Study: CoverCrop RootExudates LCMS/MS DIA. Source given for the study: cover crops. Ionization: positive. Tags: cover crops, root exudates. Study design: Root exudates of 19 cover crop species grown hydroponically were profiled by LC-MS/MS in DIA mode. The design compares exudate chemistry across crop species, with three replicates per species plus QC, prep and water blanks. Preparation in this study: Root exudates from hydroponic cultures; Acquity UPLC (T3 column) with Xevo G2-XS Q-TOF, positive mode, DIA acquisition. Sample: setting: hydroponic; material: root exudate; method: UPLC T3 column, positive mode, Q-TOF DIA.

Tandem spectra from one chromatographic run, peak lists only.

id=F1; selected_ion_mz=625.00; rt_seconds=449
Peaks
149.023 : 49
207.066 : 63
229.048 : 19
265.108 : 58
359.266 : 42
373.142 : 21
399.200 : 17
475.194 : 28
505.334 : 19
511.157 : 100
512.161 : 24
549.360 : 31
609.159 : 24
617.184 : 22

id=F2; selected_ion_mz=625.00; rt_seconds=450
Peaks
149.024 : 70
207.066 : 100
229.048 : 32
265.108 : 91
279.094 : 30
359.267 : 58
399.199 : 32
475.194 : 45
505.335 : 28
511.158 : 78
549.361 : 41
593.387 : 29
609.158 : 41
617.183 : 31

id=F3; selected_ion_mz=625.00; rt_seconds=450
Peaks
98.984 : 34
149.023 : 69
201.048 : 30
207.065 : 100
228.084 : 30
229.048 : 34
265.107 : 100
359.267 : 40
399.199 : 33
475.194 : 47
511.158 : 41
549.361 : 40
593.385 : 35
609.158 : 42

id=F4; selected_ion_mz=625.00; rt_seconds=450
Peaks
84.960 : 30
98.985 : 40
149.023 : 71
207.065 : 100
228.085 : 38
229.048 : 35
265.107 : 100
279.094 : 30
475.195 : 40
503.318 : 32
549.361 : 33
569.199 : 35
593.387 : 36
609.159 : 41

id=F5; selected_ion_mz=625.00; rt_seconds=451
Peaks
84.960 : 34
98.984 : 39
149.024 : 62
201.047 : 30
207.066 : 100
228.085 : 39
229.048 : 36
252.176 : 34
265.107 : 99
475.195 : 30
503.319 : 42
569.199 : 34
593.388 : 40
609.159 : 36

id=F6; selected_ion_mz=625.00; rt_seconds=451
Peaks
84.960 : 36
98.985 : 39
149.024 : 72
201.047 : 35
207.065 : 100
228.085 : 42
229.048 : 33
252.176 : 36
265.108 : 97
279.094 : 33
503.318 : 47
505.332 : 34
569.199 : 33
593.387 : 45

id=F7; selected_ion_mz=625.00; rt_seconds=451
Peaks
84.960 : 39
149.024 : 71
201.047 : 41
207.065 : 100
228.085 : 32
229.049 : 33
252.176 : 33
265.108 : 94
279.094 : 37
429.189 : 53
503.319 : 57
505.333 : 37
555.184 : 45
593.388 : 51

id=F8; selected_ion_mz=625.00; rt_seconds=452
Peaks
84.960 : 45
149.024 : 69
201.047 : 50
207.066 : 100
229.048 : 33
252.176 : 30
265.108 : 100
279.095 : 53
357.168 : 31
429.188 : 86
503.319 : 61
505.334 : 45
555.184 : 58
593.387 : 59

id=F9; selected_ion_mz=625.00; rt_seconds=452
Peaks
84.960 : 45
149.024 : 68
201.047 : 49
207.065 : 97
229.049 : 33
265.108 : 81
279.093 : 44
357.168 : 36
429.189 : 100
437.156 : 36
503.320 : 62
505.334 : 44
555.185 : 58
593.387 : 59

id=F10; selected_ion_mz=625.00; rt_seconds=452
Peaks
84.960 : 45
149.024 : 67
201.047 : 43
207.066 : 100
229.048 : 32
265.108 : 75
279.094 : 40
357.169 : 29
429.188 : 86
437.156 : 37
503.319 : 58
505.334 : 45
555.185 : 49
593.387 : 59

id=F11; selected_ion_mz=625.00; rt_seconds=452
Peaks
84.960 : 47
149.024 : 74
201.047 : 44
207.066 : 100
229.048 : 36
265.108 : 78
279.094 : 49
429.188 : 68
437.158 : 43
503.320 : 60
505.334 : 48
555.184 : 33
593.387 : 66
595.145 : 28

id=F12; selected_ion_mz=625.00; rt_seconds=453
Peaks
84.960 : 45
149.024 : 77
201.047 : 47
207.066 : 100
229.048 : 38
265.108 : 78
279.094 : 47
399.200 : 47
429.189 : 41
437.157 : 45
503.319 : 53
505.334 : 45
593.387 : 65
609.159 : 38

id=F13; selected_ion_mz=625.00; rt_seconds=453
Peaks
84.960 : 45
149.024 : 74
201.047 : 46
207.066 : 100
229.049 : 45
265.108 : 78
279.094 : 44
399.200 : 72
413.125 : 39
437.159 : 44
503.319 : 52
505.335 : 40
593.388 : 62
609.159 : 72

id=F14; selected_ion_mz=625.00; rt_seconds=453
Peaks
84.960 : 30
149.024 : 58
201.047 : 29
207.065 : 71
229.048 : 32
265.108 : 56
279.094 : 30
399.199 : 100
413.124 : 31
437.157 : 27
465.281 : 28
505.335 : 26
593.388 : 40
609.158 : 70

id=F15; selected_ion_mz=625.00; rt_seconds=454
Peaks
84.960 : 14
149.024 : 28
201.047 : 14
207.066 : 35
229.048 : 17
265.108 : 27
279.095 : 14
399.200 : 100
400.204 : 19
413.123 : 19
437.159 : 15
465.281 : 25
593.388 : 20
609.158 : 37

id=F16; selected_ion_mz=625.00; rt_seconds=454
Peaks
84.960 : 7
149.024 : 15
201.047 : 8
207.065 : 20
229.048 : 10
265.108 : 15
327.142 : 10
399.199 : 100
400.203 : 19
413.124 : 11
465.283 : 18
569.199 : 9
593.387 : 11
609.158 : 23

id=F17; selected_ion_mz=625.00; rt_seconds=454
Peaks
149.023 : 10
201.047 : 6
207.065 : 14
229.049 : 7
265.107 : 10
279.094 : 6
327.142 : 10
399.199 : 100
400.203 : 18
413.123 : 8
465.282 : 13
569.200 : 6
593.387 : 8
609.158 : 15

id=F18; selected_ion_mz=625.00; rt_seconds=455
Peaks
149.024 : 8
207.066 : 12
229.048 : 5
265.108 : 9
279.094 : 5
327.142 : 9
339.122 : 7
399.200 : 100
400.204 : 19
413.124 : 6
465.283 : 9
569.199 : 5
593.387 : 5
609.159 : 13

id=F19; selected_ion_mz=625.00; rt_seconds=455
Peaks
149.024 : 8
201.047 : 5
207.066 : 12
229.048 : 6
265.108 : 10
279.094 : 5
327.142 : 9
339.122 : 8
399.199 : 100
400.203 : 18
413.124 : 6
465.282 : 5
593.388 : 5
609.158 : 12

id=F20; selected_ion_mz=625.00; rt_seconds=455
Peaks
84.960 : 6
149.024 : 9
201.047 : 6
207.066 : 15
229.048 : 7
236.144 : 8
265.108 : 13
279.094 : 6
327.141 : 10
339.122 : 9
399.199 : 100
400.203 : 19
413.124 : 8
609.159 : 17

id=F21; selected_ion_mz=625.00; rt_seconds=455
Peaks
84.960 : 8
149.024 : 14
201.048 : 9
207.066 : 23
229.048 : 9
236.144 : 14
265.108 : 18
279.095 : 8
327.141 : 9
339.122 : 11
399.200 : 100
400.203 : 18
413.124 : 12
609.159 : 24

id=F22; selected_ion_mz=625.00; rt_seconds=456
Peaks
84.960 : 16
149.024 : 25
201.047 : 17
207.066 : 40
229.048 : 17
236.144 : 33
265.108 : 34
279.094 : 15
339.122 : 15
399.199 : 100
400.203 : 18
413.124 : 21
437.158 : 12
609.159 : 46

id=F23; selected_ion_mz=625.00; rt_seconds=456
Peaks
84.960 : 34
149.024 : 53
201.047 : 32
207.065 : 80
229.048 : 36
236.144 : 60
265.108 : 70
279.094 : 33
399.200 : 100
409.184 : 26
413.125 : 41
437.159 : 26
437.195 : 28
609.159 : 89

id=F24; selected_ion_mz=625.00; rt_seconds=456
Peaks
84.960 : 40
149.024 : 61
201.047 : 38
207.065 : 96
229.047 : 40
236.144 : 66
265.108 : 88
279.093 : 37
399.199 : 48
409.184 : 33
413.124 : 47
437.193 : 41
569.198 : 28
609.158 : 100

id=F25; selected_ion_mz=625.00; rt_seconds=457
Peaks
84.960 : 44
145.102 : 28
149.024 : 64
201.046 : 47
207.066 : 100
229.048 : 41
236.144 : 51
265.107 : 88
279.094 : 51
351.206 : 40
409.184 : 37
413.124 : 48
437.195 : 42
609.159 : 95

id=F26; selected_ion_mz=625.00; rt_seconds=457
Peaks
84.960 : 45
145.102 : 39
149.024 : 64
201.047 : 39
207.065 : 98
229.047 : 35
236.144 : 36
265.108 : 88
279.095 : 43
351.206 : 100
409.184 : 39
413.125 : 42
569.199 : 35
609.159 : 87

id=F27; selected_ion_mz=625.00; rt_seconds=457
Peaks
84.960 : 21
145.102 : 19
149.024 : 30
201.047 : 19
207.066 : 45
265.107 : 44
279.094 : 19
351.205 : 100
352.208 : 20
397.185 : 20
409.185 : 18
437.158 : 18
569.200 : 20
609.158 : 29

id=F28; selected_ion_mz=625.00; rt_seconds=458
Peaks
84.960 : 8
130.029 : 7
148.040 : 8
149.024 : 11
201.047 : 7
207.066 : 17
265.108 : 17
279.095 : 7
351.205 : 100
352.208 : 21
397.185 : 12
509.142 : 7
569.198 : 8
609.161 : 6

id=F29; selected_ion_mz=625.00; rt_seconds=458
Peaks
84.960 : 7
130.029 : 7
148.040 : 9
149.024 : 10
201.047 : 7
207.065 : 16
265.108 : 17
279.094 : 7
351.205 : 100
352.208 : 20
397.185 : 11
509.143 : 10
569.200 : 8
611.304 : 11

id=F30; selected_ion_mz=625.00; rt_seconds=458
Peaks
84.960 : 7
130.029 : 7
148.040 : 9
149.024 : 11
201.047 : 8
207.065 : 17
265.107 : 17
279.094 : 8
351.205 : 100
352.208 : 19
397.186 : 11
509.144 : 13
569.200 : 8
611.304 : 18

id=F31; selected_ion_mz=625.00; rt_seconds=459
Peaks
84.960 : 10
149.024 : 16
201.047 : 9
207.066 : 23
229.049 : 10
265.108 : 22
279.094 : 9
351.205 : 100
352.208 : 19
397.184 : 12
469.243 : 10
509.143 : 18
509.308 : 12
611.305 : 29

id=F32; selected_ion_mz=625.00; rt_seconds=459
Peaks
149.024 : 30
207.066 : 40
229.050 : 26
265.107 : 30
266.191 : 17
279.094 : 15
351.205 : 100
352.208 : 18
397.184 : 17
413.125 : 18
469.241 : 16
509.142 : 26
509.308 : 21
611.304 : 43

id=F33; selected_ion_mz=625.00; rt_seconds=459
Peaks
84.960 : 27
149.024 : 61
207.066 : 86
229.051 : 84
265.108 : 55
266.192 : 38
351.205 : 100
397.185 : 32
413.123 : 52
469.241 : 27
509.142 : 36
509.307 : 47
587.117 : 27
611.304 : 65

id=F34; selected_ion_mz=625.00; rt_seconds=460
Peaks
84.960 : 22
149.024 : 53
201.046 : 24
207.065 : 76
229.051 : 100
265.108 : 40
266.191 : 34
279.095 : 21
351.205 : 40
397.185 : 28
413.123 : 70
509.307 : 32
587.116 : 23
611.303 : 34

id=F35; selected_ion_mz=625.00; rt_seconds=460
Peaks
84.960 : 16
149.024 : 45
201.047 : 17
207.065 : 65
229.052 : 100
265.107 : 29
266.191 : 22
279.095 : 19
355.081 : 17
397.184 : 22
413.123 : 69
435.106 : 17
453.189 : 18
601.132 : 18

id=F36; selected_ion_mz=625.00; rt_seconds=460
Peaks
84.960 : 14
149.024 : 39
207.066 : 61
229.052 : 100
265.108 : 24
266.190 : 18
279.094 : 15
355.082 : 17
397.185 : 21
413.124 : 71
414.127 : 15
435.106 : 17
453.189 : 14
601.133 : 21

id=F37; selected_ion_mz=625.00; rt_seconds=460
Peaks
84.960 : 13
149.024 : 37
201.047 : 16
207.066 : 60
229.053 : 100
265.107 : 21
266.192 : 14
279.093 : 13
355.082 : 17
397.184 : 22
413.123 : 75
414.127 : 16
435.106 : 17
601.132 : 23

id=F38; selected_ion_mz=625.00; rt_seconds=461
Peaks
84.960 : 13
149.024 : 38
201.048 : 14
207.066 : 59
229.053 : 100
230.054 : 10
265.108 : 21
279.094 : 14
355.081 : 17
397.185 : 23
413.124 : 73
414.126 : 15
435.106 : 18
601.133 : 24

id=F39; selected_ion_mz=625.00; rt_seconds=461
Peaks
84.960 : 14
149.024 : 41
201.047 : 15
207.065 : 57
229.053 : 100
265.108 : 22
279.094 : 13
329.136 : 27
355.082 : 18
397.184 : 25
413.123 : 79
414.126 : 15
435.106 : 20
601.132 : 25

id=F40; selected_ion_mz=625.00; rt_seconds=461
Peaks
105.034 : 22
149.023 : 38
207.065 : 55
229.054 : 100
265.107 : 21
329.136 : 93
355.082 : 19
397.184 : 26
399.199 : 19
413.123 : 77
414.127 : 17
435.107 : 20
569.199 : 18
601.133 : 21

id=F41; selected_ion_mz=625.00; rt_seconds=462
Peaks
105.034 : 23
149.023 : 15
201.047 : 7
207.066 : 22
229.054 : 37
265.108 : 10
329.136 : 100
330.140 : 19
355.082 : 8
397.185 : 10
399.199 : 14
413.123 : 32
435.106 : 8
569.200 : 8

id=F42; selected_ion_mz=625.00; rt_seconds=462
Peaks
77.039 : 5
105.034 : 22
128.062 : 4
141.070 : 4
149.024 : 7
154.077 : 4
169.101 : 4
207.065 : 10
229.053 : 15
265.107 : 4
329.136 : 100
330.140 : 19
399.199 : 10
413.123 : 13

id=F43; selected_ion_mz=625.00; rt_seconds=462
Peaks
77.039 : 6
105.034 : 24
128.063 : 5
141.070 : 5
149.024 : 4
154.077 : 4
169.101 : 5
207.066 : 7
229.054 : 9
329.137 : 100
329.320 : 4
330.140 : 21
399.199 : 8
413.123 : 8

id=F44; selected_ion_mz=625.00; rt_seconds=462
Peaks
77.039 : 7
105.034 : 30
128.062 : 5
141.070 : 7
153.070 : 5
154.078 : 6
169.102 : 6
173.058 : 5
207.065 : 5
229.053 : 7
329.137 : 100
330.140 : 23
399.199 : 7
413.123 : 6

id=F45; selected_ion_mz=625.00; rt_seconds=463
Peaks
77.039 : 8
105.034 : 33
128.062 : 6
141.070 : 8
153.070 : 6
154.078 : 7
169.101 : 7
173.058 : 5
229.055 : 6
329.138 : 100
329.320 : 5
330.140 : 26
399.200 : 6
413.124 : 5

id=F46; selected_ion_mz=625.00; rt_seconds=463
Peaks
77.039 : 9
105.034 : 35
128.062 : 7
141.070 : 9
152.063 : 5
153.070 : 7
154.078 : 8
169.101 : 8
173.058 : 5
215.107 : 5
229.054 : 5
329.138 : 100
329.320 : 5
330.140 : 27

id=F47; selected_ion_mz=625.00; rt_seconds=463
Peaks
77.039 : 9
105.034 : 35
128.062 : 8
141.070 : 10
152.062 : 5
153.070 : 7
154.077 : 9
169.101 : 8
173.058 : 6
215.106 : 5
329.138 : 100
329.320 : 5
330.140 : 27
399.199 : 5

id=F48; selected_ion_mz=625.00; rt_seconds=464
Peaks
77.039 : 9
105.034 : 36
115.055 : 5
128.062 : 8
141.070 : 10
153.070 : 7
154.078 : 9
169.102 : 9
173.058 : 6
329.138 : 100
329.320 : 5
330.140 : 26
398.242 : 6
399.200 : 7

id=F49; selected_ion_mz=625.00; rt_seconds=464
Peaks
77.039 : 9
105.034 : 34
128.063 : 8
141.070 : 10
153.070 : 7
154.077 : 9
169.102 : 9
173.058 : 6
229.054 : 5
329.137 : 100
330.140 : 25
398.242 : 8
399.200 : 13
617.185 : 7

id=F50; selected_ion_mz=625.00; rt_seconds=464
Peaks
77.039 : 8
105.034 : 32
128.062 : 7
141.070 : 9
153.070 : 6
154.078 : 9
169.101 : 8
173.058 : 5
229.055 : 6
329.137 : 100
330.140 : 22
398.242 : 9
399.199 : 23
617.185 : 8

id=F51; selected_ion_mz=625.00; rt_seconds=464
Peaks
77.039 : 7
105.034 : 30
128.062 : 6
141.070 : 9
153.069 : 6
154.077 : 8
169.101 : 8
229.054 : 6
329.136 : 100
330.140 : 19
398.242 : 8
399.199 : 39
400.203 : 7
617.184 : 11

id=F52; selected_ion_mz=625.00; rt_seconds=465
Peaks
77.039 : 6
105.034 : 28
141.070 : 8
154.078 : 7
169.101 : 8
207.066 : 8
229.056 : 8
329.136 : 100
330.140 : 18
398.241 : 7
399.199 : 72
400.203 : 14
413.124 : 7
617.184 : 18

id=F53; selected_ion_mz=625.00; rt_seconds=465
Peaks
105.034 : 22
141.070 : 7
149.023 : 6
207.065 : 10
229.054 : 8
265.108 : 6
329.136 : 82
330.140 : 14
399.199 : 100
400.203 : 19
413.123 : 7
569.200 : 10
617.185 : 27
618.188 : 7

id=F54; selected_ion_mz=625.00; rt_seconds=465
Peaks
105.034 : 13
149.024 : 6
207.065 : 10
229.055 : 8
265.107 : 7
329.136 : 48
330.140 : 9
399.199 : 100
400.203 : 18
413.124 : 6
536.319 : 5
569.199 : 13
617.184 : 33
618.188 : 9

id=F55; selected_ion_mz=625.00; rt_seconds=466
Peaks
105.034 : 8
149.024 : 7
207.066 : 13
265.108 : 8
313.142 : 7
327.140 : 6
329.137 : 28
399.199 : 100
400.203 : 19
523.158 : 7
536.318 : 7
569.200 : 18
617.184 : 48
618.188 : 14

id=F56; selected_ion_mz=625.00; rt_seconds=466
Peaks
149.024 : 11
207.065 : 17
265.108 : 13
313.142 : 13
327.140 : 12
329.136 : 20
399.199 : 100
400.203 : 18
403.100 : 9
523.158 : 12
569.199 : 24
583.238 : 9
617.185 : 68
618.187 : 19

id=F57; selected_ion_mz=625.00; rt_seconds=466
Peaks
149.024 : 15
207.066 : 23
265.108 : 18
313.142 : 20
327.140 : 18
329.137 : 17
399.199 : 94
400.202 : 17
403.101 : 12
523.158 : 17
569.199 : 32
583.239 : 14
617.184 : 100
618.188 : 26

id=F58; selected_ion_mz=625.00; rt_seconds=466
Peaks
149.023 : 16
207.065 : 22
219.174 : 21
265.108 : 19
279.094 : 15
302.305 : 27
313.142 : 22
327.140 : 21
329.136 : 14
399.199 : 66
523.158 : 16
569.199 : 29
617.184 : 100
618.188 : 28

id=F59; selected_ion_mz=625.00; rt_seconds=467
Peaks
149.024 : 16
207.066 : 24
219.174 : 27
265.108 : 20
302.306 : 52
313.142 : 23
327.140 : 21
329.137 : 24
387.157 : 14
399.199 : 49
403.101 : 13
569.199 : 24
617.184 : 100
618.187 : 28

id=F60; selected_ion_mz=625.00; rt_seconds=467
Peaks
149.024 : 18
207.066 : 25
219.175 : 25
265.107 : 22
302.305 : 64
313.142 : 20
327.140 : 19
329.136 : 46
387.158 : 20
399.200 : 37
403.100 : 14
569.198 : 17
617.184 : 100
618.188 : 28
